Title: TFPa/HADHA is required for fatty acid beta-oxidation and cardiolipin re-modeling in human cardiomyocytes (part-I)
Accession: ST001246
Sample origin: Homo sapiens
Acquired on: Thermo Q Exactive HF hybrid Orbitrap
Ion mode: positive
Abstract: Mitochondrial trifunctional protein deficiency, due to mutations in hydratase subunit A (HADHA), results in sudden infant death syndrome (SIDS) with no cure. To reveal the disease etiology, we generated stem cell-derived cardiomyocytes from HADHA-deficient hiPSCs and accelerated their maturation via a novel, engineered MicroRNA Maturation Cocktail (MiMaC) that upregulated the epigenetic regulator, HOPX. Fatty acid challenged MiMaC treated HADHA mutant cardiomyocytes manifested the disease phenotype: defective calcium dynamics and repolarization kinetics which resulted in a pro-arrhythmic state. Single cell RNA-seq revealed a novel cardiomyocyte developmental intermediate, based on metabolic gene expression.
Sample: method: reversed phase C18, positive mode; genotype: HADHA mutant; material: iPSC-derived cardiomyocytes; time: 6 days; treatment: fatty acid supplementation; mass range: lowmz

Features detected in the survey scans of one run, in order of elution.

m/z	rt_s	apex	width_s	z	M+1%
219.0475	621	7.3e5	108	-	-
217.9675	621	1.9e5	7	-	-
216.0944	621	7.9e5	105	-	-
696.6865	621	4.6e5	4	-	-
142.0039	621	3.1e5	5	-	-
214.0705	621	3.0e5	10	-	-
213.2312	621	2.5e5	2	-	-
214.9526	621	2.2e5	4	-	-
930.8465	622	1.1e6	4	1	46
218.6924	622	9.7e5	4	2	20
895.7152	622	9.3e5	6	1	66
212.1886	622	6.6e5	4	-	-
218.9432	622	6.4e5	4	-	-
934.8704	622	5.3e5	4	-	-
916.8349	622	4.2e5	4	1	75
212.1951	622	3.9e5	3	-	-
218.9499	622	3.5e5	4	-	-
212.4396	622	3.5e5	3	-	-
772.6814	622	2.8e5	3	1	73
965.7197	622	2.4e5	4	-	-
860.7677	622	2.2e5	3	-	-
212.4455	622	2.2e5	5	-	-
415.2114	622	1.9e5	8	-	-
218.6991	622	5.5e5	4	-	-
912.8005	622	4.8e5	4	1	73
938.8161	622	4.6e5	4	1	62
937.6993	622	4.6e5	5	1	72
886.7849	622	3.7e5	5	1	72
575.5041	622	3.1e5	3	-	-
225.4468	622	2.7e5	5	-	-
601.5185	622	2.4e5	3	-	-
577.5189	622	2.4e5	3	-	-
214.1052	623	3.7e5	3	-	-
160.0228	623	5.5e5	7	-	-
210.3125	623	1.9e5	7	-	-
853.8482	624	3.2e5	5	1	69
1002.8485	624	1.7e6	6	-	-
984.8950	624	1.6e6	7	1	60
225.1960	624	4.9e5	6	-	-
900.9052	624	3.1e5	6	1	69
225.2031	624	3.0e5	6	-	-
200.1918	624	2.0e5	3	-	-
948.7329	624	1.7e5	4	-	-
942.8441	625	2.8e5	6	1	77
214.1090	625	2.2e5	4	-	-
921.7303	625	5.8e5	7	1	87
149.0168	625	3.4e5	12	-	-
225.4536	625	1.7e5	5	-	-
1003.8514	625	1.3e6	5	1	49
986.9020	625	4.6e5	6	-	-
1007.8026	625	4.5e5	5	1	60
957.8676	625	4.3e5	5	-	-
963.7157	625	3.0e5	6	-	-
964.7198	625	2.9e5	3	-	-
1020.8948	625	2.2e5	3	1	77
192.0735	625	2.0e5	2	-	-
718.6500	626	2.6e5	4	1	63
981.7873	626	9.2e5	5	1	59
265.1435	626	4.5e5	7	-	-
130.1647	626	3.3e5	23	-	-
138.0913	626	2.2e5	3	-	-
692.6344	626	1.9e5	3	-	-
369.3516	627	9.7e5	4	1	26
135.0838	627	6.6e5	17	-	-
414.2695	627	4.1e5	15	-	-
279.1772	627	3.4e5	17	-	-
436.3419	627	3.4e5	15	-	-
1028.8634	627	2.9e5	6	1	59
214.1053	627	3.8e5	13	-	-
325.2204	627	3.1e5	11	-	-
130.1527	627	2.2e5	3	-	-
772.6818	628	2.6e5	4	1	63
323.1964	628	4.5e5	16	-	-
269.2263	628	3.9e5	4	-	-
196.1590	628	1.9e5	6	-	-
214.1120	628	1.6e5	6	-	-
233.1122	629	4.9e5	17	-	-
214.0340	629	1.6e5	3	-	-
810.7548	630	2.1e5	3	-	-
239.2247	630	1.7e5	8	-	-
279.1523	630	6.4e5	3	-	-
837.7732	630	4.7e5	5	1	30
226.9512	630	4.5e5	16	-	-
317.1149	630	3.9e5	14	-	-
841.7255	630	2.2e5	3	-	-
130.1612	631	6.6e5	35	-	-
216.9227	631	4.0e5	16	-	-
933.7788	632	1.6e6	12	-	-
413.2661	632	1.5e6	15	-	-
862.7859	632	1.4e6	5	-	-
132.1382	632	9.0e5	22	1	8
836.7701	632	8.9e5	5	-	-
480.3959	632	2.5e5	5	-	-
663.4542	632	2.4e5	2	-	-
964.8306	632	2.2e5	5	-	-
842.7284	632	1.7e5	3	-	-
579.2925	632	1.6e5	7	-	-
867.7415	632	3.0e5	5	1	77
435.3217	632	2.3e5	9	-	-
974.7629	632	2.2e5	3	-	-
227.2064	633	1.7e5	4	-	-
209.0808	633	1.7e6	8	-	-
191.0702	633	1.4e6	19	-	-
1010.9109	633	1.1e6	10	-	-
863.7889	633	8.0e5	5	1	36
167.0338	633	6.4e5	19	-	-
1036.9255	633	5.5e5	9	1	85
947.7455	633	5.4e5	13	1	64
982.8774	633	4.3e5	10	-	-
946.8722	633	2.6e5	3	-	-
750.5584	633	2.6e5	3	1	31
989.7301	633	2.2e5	9	-	-
893.7573	633	1.9e5	4	1	89
996.8954	633	1.7e6	10	1	68
1022.9103	633	1.1e6	6	1	63
710.7020	633	3.5e5	5	1	53
973.7613	633	3.0e5	8	-	-
1008.8943	633	2.2e5	4	1	95
916.8283	633	1.9e5	2	-	-
1012.9179	634	3.0e5	7	-	-
231.9511	634	1.9e5	11	-	-
142.9963	634	1.8e5	2	-	-
888.8014	634	7.5e5	7	1	76
958.8746	634	5.1e5	6	1	60
881.8794	634	2.4e5	3	1	65
969.8661	634	2.2e5	5	-	-
225.2031	634	1.7e5	6	-	-
225.4474	634	1.7e5	5	-	-
972.8870	635	4.7e5	5	-	-
231.7000	635	2.8e5	6	2	22
225.1962	635	2.5e5	5	-	-
963.7161	635	2.3e5	3	-	-
990.7332	635	1.9e5	5	1	82
301.1944	635	1.7e5	7	-	-
231.7071	635	1.6e5	10	-	-
1011.9148	635	7.6e5	12	-	-
247.1665	635	3.0e5	27	-	-
908.7658	635	2.5e5	6	-	-
1054.8797	635	1.6e5	5	-	-
934.7806	636	3.0e5	13	-	-
135.0837	636	5.5e5	4	-	-
153.1386	636	2.3e5	8	-	-
942.8441	636	2.6e5	2	-	-
983.8826	636	2.6e5	7	-	-
1049.9299	636	1.6e5	4	-	-
214.0693	637	2.3e5	7	-	-
214.0322	637	1.7e5	7	-	-
210.3122	637	1.7e5	10	-	-
217.9675	637	1.6e5	6	-	-
279.1522	638	7.8e5	11	-	-
968.8623	638	2.5e5	2	-	-
419.3157	638	1.6e5	3	-	-
983.8035	639	8.5e5	5	1	68
981.8614	639	4.0e5	9	-	-
214.1086	639	2.3e5	3	-	-
882.7957	639	2.8e5	3	-	-
213.2314	639	1.8e5	3	-	-
170.0964	640	2.8e5	4	-	-
1048.9268	640	2.4e5	5	-	-
214.1481	640	1.9e5	4	-	-
130.1532	640	1.8e5	4	-	-
908.8082	640	5.9e5	3	-	-
919.7729	640	2.0e5	2	1	58
829.7259	640	1.3e6	3	1	54
190.0499	640	1.6e5	3	-	-
195.1226	641	3.4e5	6	-	-
940.8320	642	1.9e6	4	1	57
914.8167	642	1.6e6	3	1	61
871.7160	642	6.4e5	2	-	-
892.8299	642	5.0e5	3	1	64
919.8486	642	2.9e5	7	-	-
206.1892	642	2.6e5	4	-	-
212.6925	642	1.7e6	5	-	-
906.8429	642	1.3e6	3	1	55
551.5031	642	1.2e6	5	1	48
212.6990	642	9.8e5	5	-	-
212.9433	642	9.8e5	5	-	-
212.9498	642	5.8e5	5	-	-
891.8137	642	4.3e5	4	-	-
939.7144	642	3.9e5	2	-	-
963.9057	643	4.9e5	2	-	-
923.8722	643	5.3e5	4	-	-
668.6345	644	5.4e5	3	-	-
932.8619	644	1.7e6	6	1	66
130.1614	644	4.9e5	8	-	-
669.6377	644	4.1e5	3	-	-
186.0629	644	2.3e5	4	-	-
577.5179	645	2.2e6	5	1	47
219.2032	645	1.9e6	6	2	15
219.4470	645	1.8e6	6	-	-
603.5342	645	1.5e6	4	1	46
219.4539	645	1.0e6	6	-	-
897.7301	645	9.6e5	4	1	48
944.8535	645	2.1e5	3	-	-
225.7000	645	2.0e6	4	2	20
225.9507	645	1.4e6	4	-	-
225.7071	645	1.2e6	4	-	-
958.8781	645	9.4e5	4	1	65
225.9578	645	8.2e5	4	-	-
917.8291	645	7.7e5	6	-	-
945.8664	645	2.4e5	6	-	-
918.8443	645	6.9e5	5	-	-
304.2059	646	4.6e5	3	-	-
910.8238	646	9.9e5	4	1	78
923.7460	646	9.8e5	5	1	51
1030.8786	646	5.0e5	5	1	89
944.8623	646	4.4e5	2	-	-
965.7315	646	3.9e5	5	1	84
940.7170	646	3.4e5	2	-	-
198.1768	647	3.6e5	11	-	-
912.8290	648	2.3e5	2	-	-
724.7187	648	4.2e5	5	1	54
858.7906	648	5.4e5	4	1	46
151.0274	648	2.5e5	3	-	-
832.7745	648	2.5e5	5	-	-
1032.8862	648	2.3e5	2	-	-
889.7613	648	2.0e5	2	-	-
142.9963	648	2.0e5	4	-	-
967.7328	648	1.9e5	3	-	-
925.7515	648	1.9e5	4	-	-
884.8061	649	5.5e5	6	1	83
750.5577	649	2.5e5	4	-	-
967.8517	649	2.2e5	3	-	-
415.2117	649	1.9e5	2	-	-
915.7766	649	1.9e5	2	-	-
881.8794	649	1.7e5	2	-	-
195.1227	649	3.4e5	6	-	-
983.8039	650	4.6e5	4	1	57
957.7884	650	3.1e5	4	1	57
721.6689	650	2.5e5	4	-	-
210.0841	650	2.4e5	3	-	-
192.0736	650	2.3e5	2	-	-
135.0837	651	6.7e5	7	-	-
317.1146	651	2.9e5	2	-	-
950.7658	651	4.0e5	5	1	36
720.6647	651	3.5e5	4	-	-
966.8482	651	1.8e5	3	-	-
196.1446	651	1.7e5	3	-	-
999.9143	651	1.5e6	8	-	-
1012.9264	651	1.3e6	8	1	65
936.7968	651	4.2e5	5	-	-
232.4547	651	2.8e5	4	-	-
194.1175	651	2.5e5	9	-	-
991.7461	651	2.4e5	6	-	-
992.8624	651	2.3e5	4	1	75
130.1532	651	2.0e5	4	-	-
949.7612	653	7.6e5	6	-	-
984.8944	653	5.6e5	5	1	67
232.2038	653	4.1e5	6	-	-
808.7750	653	3.8e5	6	1	66
970.8791	653	3.3e5	4	1	59
232.2110	653	2.6e5	6	-	-
232.4617	653	1.7e5	6	-	-
782.7595	653	1.6e5	4	-	-
1025.9304	653	1.1e6	7	-	-
214.0800	654	1.2e6	18	-	-
166.0976	654	2.3e5	12	-	-
1011.9138	654	2.3e5	6	-	-
217.9669	654	1.9e5	3	-	-
210.3142	654	1.8e5	4	-	-
993.7494	654	1.7e5	6	-	-
214.1017	654	9.9e5	10	-	-
939.9107	654	6.8e5	5	1	65
868.8256	654	3.7e5	5	-	-
953.9260	654	3.4e5	5	-	-
238.7077	654	3.1e5	6	-	-
838.7852	654	3.1e5	4	1	54
214.1489	654	1.8e5	3	-	-
1017.7622	654	2.4e5	7	-	-
238.9586	654	1.8e5	6	-	-
214.1053	655	3.9e5	18	-	-
325.2204	655	2.9e5	17	-	-
996.8910	655	2.2e5	5	1	38
214.0317	655	1.9e5	12	-	-
1024.9267	655	1.4e6	7	-	-
864.8011	655	1.3e6	6	1	54
874.7883	655	1.2e6	6	1	63
1038.9424	655	9.4e5	7	1	73
1026.9334	655	3.6e5	7	1	40
1010.9102	655	3.1e5	6	-	-
131.1561	655	2.3e5	12	-	-
897.8609	655	1.6e5	5	-	-
890.8166	656	1.4e6	6	1	62
834.7909	656	9.0e5	5	1	68
860.8066	656	8.3e5	5	1	63
975.7766	656	4.0e5	7	1	64
839.7460	656	3.4e5	5	1	57
214.9546	656	1.8e5	4	-	-
921.7872	656	1.6e5	5	1	50
895.7730	656	3.6e5	4	1	52
865.7612	656	2.9e5	4	1	65
869.7570	656	2.7e5	7	1	68
138.0913	656	2.3e5	3	-	-
1065.9613	656	1.8e5	2	-	-
132.1657	656	1.7e5	3	-	-
916.8322	657	6.2e5	7	1	65
1050.9423	657	3.1e5	9	-	-
200.1920	657	1.8e5	2	-	-
130.1533	657	2.2e5	7	-	-
214.1462	657	1.9e5	6	-	-
198.1768	658	2.4e5	4	-	-
227.2064	658	2.2e5	5	-	-
974.9036	658	2.2e5	3	-	-
130.1612	659	6.8e5	20	-	-
910.8232	659	4.7e5	6	1	70
738.7332	659	4.7e5	4	-	-
987.9131	659	2.6e5	6	1	26
1014.9326	659	2.5e5	3	-	-
338.2326	659	6.3e5	17	-	-
369.3517	659	3.9e5	4	1	17
447.3470	660	2.8e5	6	1	27
214.0707	660	2.2e5	5	-	-
885.8097	660	2.0e5	3	-	-
226.9512	660	4.6e5	12	-	-
279.1410	660	4.5e5	18	-	-
464.3733	660	3.3e5	9	-	-
368.2701	660	2.8e5	9	-	-
218.0844	660	2.5e5	12	-	-
970.8758	660	2.1e5	3	-	-
985.8987	660	1.9e5	3	-	-
419.3155	660	1.9e5	11	-	-
371.2403	660	1.8e5	8	-	-
889.7612	660	1.8e5	6	-	-
413.2661	661	2.1e6	9	-	-
302.1444	661	1.6e6	9	1	14
324.2168	661	1.4e6	18	-	-
985.8193	661	1.1e6	9	1	72
279.1523	661	8.0e5	5	1	14
323.1964	661	5.6e5	12	-	-
216.9227	661	5.5e5	9	-	-
739.7373	661	2.3e5	5	-	-
915.7777	661	2.2e5	5	1	92
890.7675	661	1.8e5	14	-	-
450.3579	661	1.7e5	4	-	-
1008.8858	661	8.4e5	7	-	-
135.0837	661	5.2e5	12	-	-
1051.9451	661	2.0e5	8	-	-
213.2298	661	2.0e5	11	-	-
196.1591	661	1.9e5	7	-	-
579.2931	661	2.4e5	5	1	34
1076.9574	661	2.1e5	3	1	86
196.1446	661	1.6e5	5	-	-
214.0343	661	1.6e5	6	-	-
1011.8346	662	9.4e5	5	1	74
414.2696	662	5.9e5	8	-	-
317.1148	662	3.7e5	8	-	-
279.1771	662	3.2e5	21	-	-
214.1088	662	2.9e5	12	-	-
1009.8900	662	2.8e5	5	-	-
130.1635	662	2.5e5	5	-	-
218.9198	662	1.9e5	10	-	-
1064.9583	662	1.8e5	7	-	-
279.1357	662	1.7e5	4	-	-
214.1017	663	9.2e5	6	-	-
393.2902	663	4.1e5	19	-	-
436.3419	663	3.2e5	11	-	-
435.3219	663	2.9e5	9	-	-
338.3417	663	2.3e5	9	-	-
206.8939	663	1.8e5	6	-	-
211.1935	663	7.8e5	18	-	-
225.2092	663	5.8e5	18	-	-
279.1452	663	4.3e5	18	-	-
213.1909	663	2.6e5	4	-	-
947.8027	663	2.1e5	2	1	74
214.9521	663	1.9e5	3	-	-
213.2324	663	1.9e5	4	-	-
891.7763	663	1.7e5	4	1	91
1037.8495	663	1.7e5	2	1	41
857.7570	664	1.9e6	4	1	60
942.8479	664	1.1e6	4	1	82
1033.8973	664	5.8e5	6	1	42
937.8968	664	5.7e5	6	1	36
900.7496	664	4.4e5	3	-	-
968.8634	664	4.0e5	3	1	65
210.0842	664	2.7e5	7	-	-
432.2380	664	2.2e5	7	-	-
945.8587	664	1.9e5	7	-	-
917.7901	664	1.7e5	3	1	49
885.7772	665	1.2e6	7	1	19
912.8388	665	8.1e5	5	1	73
887.8249	665	3.4e5	9	-	-
941.7316	665	2.8e5	4	1	73
927.7672	665	1.9e5	3	-	-
987.9117	665	2.0e5	6	-	-
919.8434	665	2.0e5	5	-	-
922.8787	666	2.1e6	5	1	63
936.8902	666	1.0e6	5	-	-
214.1014	666	9.9e5	8	-	-
960.8945	666	9.2e5	6	-	-
1014.9434	666	7.3e5	7	-	-
1032.8954	666	6.3e5	6	-	-
879.9214	666	5.6e5	3	-	-
899.7462	666	5.3e5	6	-	-
214.0739	666	5.3e5	117	-	-
920.8618	666	4.5e5	6	1	61
947.8798	666	3.4e5	4	-	-
951.7713	666	2.7e5	8	1	61
232.9589	666	2.5e5	5	-	-
944.8546	666	2.5e5	4	-	-
232.7148	666	2.1e5	6	-	-
